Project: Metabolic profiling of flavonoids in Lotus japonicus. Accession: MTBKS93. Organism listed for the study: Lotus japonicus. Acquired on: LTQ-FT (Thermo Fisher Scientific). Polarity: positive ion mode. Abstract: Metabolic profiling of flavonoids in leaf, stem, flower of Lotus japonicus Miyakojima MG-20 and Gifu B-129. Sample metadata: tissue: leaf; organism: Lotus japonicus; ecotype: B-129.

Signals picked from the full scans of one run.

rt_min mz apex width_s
33.24 869.9297 2.9e4 10
33.24 878.4151 2.7e4 29
33.24 878.6152 2.5e4 29
33.24 745.9413 2.2e4 13
33.24 640.2244 2.0e4 22
33.24 613.3210 1.6e4 19
33.24 647.1955 1.4e4 25
33.24 905.2253 1.3e4 41
33.24 224.1857 1.3e4 41
33.24 645.1795 1.1e4 15
33.24 878.0140 1.1e4 27
33.24 563.3442 8.9e3 44
33.24 1123.5371 6.4e3 107
33.24 280.9224 6.0e3 10
33.28 746.0845 2.3e4 10
33.28 642.2400 2.3e4 15
33.28 203.0952 5.7e3 113
33.28 382.0293 5.7e3 64
33.28 559.8689 5.5e3 38
33.32 870.4306 2.6e4 15
33.32 378.0292 1.7e4 19
33.32 869.7621 1.2e4 13
33.32 851.6061 1.1e4 31
33.32 810.8787 4.3e3 25
33.37 878.2146 2.3e4 44
33.37 540.6129 1.6e4 116
33.37 791.2390 1.0e4 17
33.41 270.1402 4.7e3 17
33.47 852.2074 2.4e4 28
33.47 378.0305 2.2e4 25
33.47 732.1809 1.4e4 48
33.47 710.1736 8.6e3 34
33.47 207.1593 8.5e3 37
33.47 305.1441 7.1e3 52
33.54 852.0069 2.7e4 28
33.54 376.0337 2.2e4 22
33.54 1118.6820 1.9e4 217
33.54 812.4208 1.2e4 48
33.54 250.2092 9.9e3 38
33.60 772.3534 2.1e4 15
